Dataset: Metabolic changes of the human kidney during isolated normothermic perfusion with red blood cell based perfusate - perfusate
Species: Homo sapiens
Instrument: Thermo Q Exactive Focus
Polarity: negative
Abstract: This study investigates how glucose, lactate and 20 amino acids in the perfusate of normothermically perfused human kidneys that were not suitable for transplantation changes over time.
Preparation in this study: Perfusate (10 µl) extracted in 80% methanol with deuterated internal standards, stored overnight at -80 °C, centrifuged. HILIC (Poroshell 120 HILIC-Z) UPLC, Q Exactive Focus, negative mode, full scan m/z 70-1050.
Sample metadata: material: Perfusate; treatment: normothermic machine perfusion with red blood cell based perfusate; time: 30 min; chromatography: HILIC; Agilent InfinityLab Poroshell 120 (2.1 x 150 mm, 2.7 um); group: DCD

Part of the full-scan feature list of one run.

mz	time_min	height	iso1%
341.109	10.85	4.8e4	-
119.069	10.87	5.4e4	-
379.085	10.87	1.4e5	-
75.008	10.87	4.6e4	-
158.009	10.88	3.6e4	-
473.044	10.89	3.3e4	-
401.129	10.89	7.7e4	-
533.067	10.89	6.9e4	-
711.105	10.89	5.0e4	-
722.202	10.90	1.9e5	-
725.203	10.90	6.5e4	26
125.900	10.90	3.8e4	-
175.013	10.91	1.1e5	-
220.119	10.91	9.0e4	-
113.036	10.91	3.1e4	-
405.102	10.91	2.6e5	15
472.051	10.91	4.8e4	-
75.009	10.91	4.1e4	-
105.019	10.92	1.9e5	-
317.039	10.92	7.7e4	-
724.201	10.93	2.0e5	-
369.982	10.93	1.6e5	-
96.960	10.93	1.2e5	-
159.077	10.93	1.7e5	-
993.188	10.93	4.2e4	-
147.946	10.94	3.0e4	-
112.937	10.97	2.0e5	-
119.070	10.97	4.9e4	-
373.098	10.97	3.2e4	-
132.030	10.97	2.3e5	-
697.007	10.97	1.4e5	54
635.086	10.97	1.3e5	60
290.005	10.97	3.7e4	-
707.110	10.98	2.4e5	28
329.990	10.98	3.1e4	-
371.119	10.98	3.1e4	-
695.010	10.98	7.8e4	-
368.984	10.99	1.4e5	-
634.088	10.99	1.2e5	-
174.497	10.99	1.1e5	-
317.539	10.99	4.5e4	-
288.083	10.99	4.3e4	-
147.043	10.99	3.2e4	-
696.009	11.00	1.3e5	-
187.061	11.00	7.2e4	-
302.005	11.00	4.4e4	-
98.966	11.00	4.2e4	-
196.885	11.00	3.6e4	-
194.927	11.00	7.5e4	-
159.095	11.00	5.9e4	-
168.027	11.00	4.9e4	-
133.014	11.01	3.0e5	-
344.005	11.01	1.1e5	13
444.176	11.01	6.9e4	-
124.040	11.01	5.7e4	-
293.018	11.01	4.6e4	-
175.994	11.01	3.9e4	-
353.995	11.01	1.5e5	-
156.087	11.01	1.4e5	-
96.957	11.01	6.9e4	-
494.055	11.01	6.7e4	32
316.540	11.01	6.3e4	-
228.049	11.02	4.4e4	-
433.131	11.02	1.1e5	-
112.098	11.02	6.1e4	-
218.067	11.02	5.1e4	-
155.078	11.03	1.3e5	-
160.025	11.03	6.2e4	-
445.968	11.03	5.8e4	-
102.056	11.03	5.7e4	-
370.979	11.03	5.5e4	-
505.100	11.03	4.3e4	-
155.081	11.03	3.3e4	-
139.080	11.04	9.1e4	-
140.986	11.04	4.6e4	-
138.074	11.04	3.7e4	-
357.278	11.04	3.2e4	-
171.499	11.04	3.0e4	-
115.040	11.04	2.1e5	-
174.040	11.04	1.7e5	-
188.056	11.04	1.4e5	-
117.056	11.04	4.4e4	-
96.986	11.04	3.1e4	-
88.040	11.05	1.5e5	-
101.024	11.05	1.5e5	-
202.035	11.05	8.5e4	-
678.037	11.05	7.8e4	-
105.001	11.05	4.4e4	-
405.027	11.05	4.1e4	-
174.994	11.05	1.5e5	-
393.662	11.05	5.7e4	34
290.952	11.05	4.3e4	-
258.015	11.05	3.1e4	-
173.499	11.06	2.2e5	-
190.035	11.06	5.2e4	-
160.935	11.06	4.0e4	-
679.035	11.07	6.1e4	41
391.045	11.07	1.3e5	-
335.034	11.07	8.0e4	-
662.061	11.07	5.4e4	-
661.061	11.08	6.5e4	-
339.014	11.08	3.2e4	-
201.025	11.08	1.8e5	-
671.162	11.08	1.1e5	40
159.939	11.08	5.6e4	-
446.965	11.08	3.7e4	-
174.937	11.09	1.9e5	-
119.069	11.09	5.3e4	-
134.054	11.09	3.1e4	-
677.039	11.09	1.2e5	-
444.970	11.09	1.1e5	-
663.058	11.09	4.7e4	-
600.138	11.10	8.3e4	46
329.189	11.10	4.0e4	-
88.040	11.11	1.4e5	-
411.020	11.11	1.0e5	-
338.016	11.11	7.6e4	-
649.193	11.11	7.3e4	-
157.523	11.11	4.6e4	-
265.148	11.11	3.8e4	-
282.962	11.11	3.1e4	-
98.956	11.11	1.7e5	-
157.050	11.11	1.6e5	-
384.045	11.12	2.3e5	15
147.030	11.12	2.0e5	-
321.041	11.12	1.5e5	30
159.066	11.12	1.4e5	-
476.083	11.12	1.1e5	-
299.565	11.12	6.3e4	55
118.942	11.12	3.3e4	-
316.052	11.12	1.3e5	-
487.128	11.12	6.7e4	-
136.991	11.12	5.7e4	-
486.060	11.12	4.0e4	-
92.034	11.13	1.7e5	-
643.089	11.13	1.1e5	37
290.949	11.13	7.0e4	-
122.025	11.13	3.9e4	-
75.008	11.13	3.8e4	-
178.963	11.13	3.4e4	-
467.993	11.13	5.7e4	-
119.000	11.13	5.2e4	-
358.143	11.13	4.7e4	-
115.004	11.14	7.4e4	-
119.070	11.14	3.4e4	-
98.967	11.15	5.5e4	-
229.083	11.15	3.4e4	-
328.869	11.15	5.6e4	-
646.255	11.15	5.5e4	34
245.114	11.15	4.6e4	-
343.568	11.15	4.3e4	-
319.008	11.15	3.1e4	-
688.142	11.16	7.6e4	-
583.173	11.16	5.5e4	-
487.062	11.16	3.8e4	-
97.959	11.16	3.5e4	-
122.033	11.17	4.2e4	-
88.040	11.18	1.1e5	-
291.214	11.18	6.6e4	-
119.069	11.18	5.1e4	-
164.066	11.18	3.5e4	-
421.041	11.19	2.4e5	-
294.091	11.19	7.4e4	-
465.995	11.19	5.8e4	-
428.001	11.19	4.5e4	-
203.103	11.19	4.1e4	-
273.073	11.19	9.8e4	-
352.015	11.19	7.1e4	-
423.038	11.20	7.7e4	-
88.012	11.20	4.1e4	-
187.072	11.20	3.8e4	-
508.086	11.20	3.7e4	-
114.934	11.20	3.6e4	-
163.025	11.21	2.3e5	-
151.040	11.21	4.2e4	-
212.005	11.21	4.1e4	-
96.986	11.21	3.5e4	-
169.975	11.21	5.2e4	-
343.066	11.22	1.3e5	-
472.573	11.22	1.1e5	52
332.027	11.22	6.6e4	-
504.994	11.22	6.4e4	-
340.021	11.22	5.0e4	-
946.144	11.22	4.4e4	-
687.139	11.23	2.6e5	-
247.093	11.23	1.5e5	-
165.009	11.23	1.2e5	-
146.053	11.23	6.6e4	-
159.114	11.23	5.5e4	-
393.043	11.23	5.2e4	-
366.985	11.23	4.8e4	-
77.298	11.23	4.1e4	-
638.095	11.23	3.9e4	-
308.552	11.23	3.5e4	-
369.060	11.23	3.4e4	-
494.049	11.23	1.6e5	33
164.510	11.23	1.2e5	-
721.065	11.23	1.0e5	-
425.017	11.23	8.5e4	-
377.024	11.23	6.0e4	-
130.948	11.24	1.3e5	-
337.019	11.24	7.3e4	-
160.061	11.24	7.2e4	-
122.032	11.24	4.5e4	-
140.986	11.24	4.3e4	-
315.254	11.24	4.2e4	-
131.035	11.24	2.5e5	-
217.003	11.24	1.7e5	-
166.509	11.24	5.5e4	-
581.114	11.24	3.5e4	-
311.019	11.25	6.1e4	-
119.001	11.25	5.1e4	-
168.006	11.25	4.5e4	-
92.975	11.25	4.4e4	-
244.001	11.25	4.2e4	-
411.033	11.25	3.8e4	-
174.992	11.26	3.3e4	-
290.947	11.28	4.0e4	-
328.865	11.28	3.5e4	-
833.194	11.28	7.5e4	45
386.039	11.28	5.9e4	-
580.162	11.28	4.0e4	-
156.005	11.29	1.2e5	-
123.027	11.29	5.4e4	-
119.069	11.29	5.2e4	-
270.003	11.29	3.1e4	-
422.045	11.30	3.2e4	-
175.036	11.31	4.6e4	-
96.986	11.31	3.1e4	-
154.062	11.32	2.1e5	-
417.098	11.32	5.3e4	-
78.959	11.33	3.9e4	-
122.907	11.33	1.1e5	-
122.032	11.33	4.1e4	-
125.900	11.33	3.5e4	-
140.917	11.34	1.8e5	-
96.986	11.34	3.5e4	-
111.000	11.35	5.8e4	-
159.077	11.36	6.4e4	-
140.986	11.36	4.9e4	-
228.876	11.36	4.6e4	-
310.054	11.36	3.2e4	-
122.032	11.36	3.1e4	-
461.980	11.37	1.5e5	18
126.056	11.37	5.7e4	-
125.024	11.37	4.2e4	-
420.027	11.37	3.4e4	-
668.179	11.37	3.1e4	68
171.006	11.37	3.1e5	-
229.012	11.37	1.9e5	-
96.976	11.37	1.2e5	-
418.031	11.37	1.1e5	-
645.186	11.37	8.4e4	53
525.143	11.37	4.7e4	-
585.164	11.37	4.5e4	-
364.055	11.37	3.7e4	-
458.070	11.37	3.4e4	-
505.166	11.38	2.0e5	17
861.267	11.38	1.8e5	35
566.157	11.38	7.5e4	-
78.959	11.38	7.5e4	-
226.072	11.38	3.7e4	-
1007.320	11.39	7.3e4	38
176.983	11.39	5.0e4	-
790.243	11.40	1.6e5	35
125.900	11.40	3.3e4	-
78.959	11.40	1.3e5	-
566.190	11.40	8.5e4	-
221.066	11.40	6.8e4	-
142.979	11.40	3.6e4	-
242.080	11.41	8.7e4	-
318.095	11.41	5.6e4	-
549.166	11.42	1.0e5	-
159.078	11.42	5.5e4	-
190.035	11.42	3.5e4	-
177.040	11.42	3.0e5	-
349.098	11.42	8.3e4	-
555.154	11.42	6.7e4	-
157.005	11.42	6.3e4	-
96.977	11.42	3.2e4	-
287.081	11.43	2.8e5	-
539.138	11.43	4.6e4	-
122.032	11.43	3.4e4	-
110.985	11.43	6.9e4	-
76.970	11.43	4.7e4	-
225.008	11.45	3.4e4	-
168.990	11.45	4.0e4	-
96.986	11.45	3.4e4	-
214.048	11.46	1.4e5	-
210.992	11.46	5.7e4	-
140.986	11.46	5.2e4	-
463.097	11.46	3.6e4	-
167.983	11.46	8.1e4	-
146.025	11.46	3.2e4	-
229.002	11.46	3.1e4	-
290.088	11.47	1.7e5	-
403.076	11.47	3.2e4	-
125.900	11.48	3.4e4	-
202.035	11.49	8.5e4	-
427.007	11.49	7.6e4	-
576.189	11.49	5.4e4	-
232.979	11.49	3.4e4	-
311.086	11.49	5.0e4	-
189.088	11.49	4.3e4	-
615.174	11.49	3.5e4	-
431.016	11.50	4.4e4	-
271.093	11.51	1.5e5	16
386.049	11.51	1.4e5	14
95.980	11.51	7.1e4	-
119.001	11.51	5.1e4	-
140.986	11.51	4.6e4	-
100.985	11.52	5.6e4	-
232.998	11.52	3.3e4	-
147.946	11.53	3.1e4	-
122.033	11.54	3.3e4	-
272.826	11.54	5.6e4	-
154.014	11.54	4.3e4	-
119.070	11.54	3.9e4	-
270.877	11.54	3.5e4	-
204.015	11.54	3.3e4	-
196.976	11.55	2.8e5	-
98.972	11.55	1.8e5	-
96.944	11.55	3.6e4	-
175.946	11.55	3.8e4	-
159.965	11.55	3.8e4	-
99.006	11.56	2.7e5	-
274.872	11.56	1.5e5	-
158.993	11.56	1.5e5	-
373.065	11.56	1.3e5	-
195.905	11.56	8.6e4	-
723.198	11.56	7.1e4	-
140.986	11.56	5.7e4	-
125.900	11.56	3.5e4	-
178.972	11.57	3.0e5	-
254.913	11.57	1.8e5	-
98.974	11.57	9.4e4	-
306.083	11.57	3.8e4	-
167.057	11.57	1.2e5	-
315.041	11.57	1.1e5	-
292.923	11.57	9.3e4	-
439.085	11.57	5.0e4	-
189.004	11.57	4.0e4	-
272.876	11.57	3.9e4	-
314.879	11.57	3.1e4	-
178.951	11.58	9.4e4	-
216.928	11.58	7.6e4	-
246.950	11.58	6.8e4	-
181.900	11.58	5.9e4	-
178.884	11.58	5.2e4	-
238.918	11.58	4.4e4	-
228.004	11.58	4.3e4	-
258.877	11.58	4.0e4	-
210.910	11.58	3.7e4	-
197.895	11.59	1.8e5	12
389.050	11.59	1.2e5	13
274.824	11.59	5.8e4	-
162.041	11.59	5.8e4	-
198.893	11.59	4.5e4	-
245.015	11.59	4.4e4	-
384.055	11.59	3.5e4	-
209.030	11.59	3.9e4	-
234.933	11.60	1.4e5	-
168.050	11.60	1.0e5	-
186.964	11.60	3.5e4	-
314.889	11.60	1.3e5	-
314.899	11.60	1.1e5	-
386.039	11.60	1.1e5	-
252.944	11.60	3.7e4	-
370.910	11.61	1.8e5	-
541.053	11.61	4.6e4	-
207.014	11.61	3.1e4	-
259.022	11.62	9.3e4	-
174.906	11.62	6.4e4	-
111.947	11.63	4.1e4	-
158.962	11.63	3.9e4	-
294.915	11.63	1.8e5	-
202.948	11.63	6.0e4	-
89.991	11.64	6.1e4	-
270.908	11.65	1.5e5	-
201.025	11.65	2.4e5	-
560.019	11.65	9.4e4	-
470.879	11.66	9.9e4	-
235.973	11.66	3.0e5	-
504.993	11.66	2.0e5	-
450.901	11.66	9.2e4	-
378.912	11.66	5.8e4	-
679.123	11.67	3.0e5	-
260.077	11.67	1.0e5	-
276.880	11.67	8.8e4	-
217.003	11.67	1.6e5	-
161.046	11.68	9.4e4	-
294.890	11.68	8.8e4	-
79.966	11.68	7.3e4	-
234.975	11.69	2.0e5	-
314.889	11.69	1.3e5	-
388.867	11.69	1.7e5	-
202.987	11.69	1.6e5	-
839.814	11.69	1.5e5	-
149.009	11.69	1.4e5	-
212.912	11.69	1.3e5	-
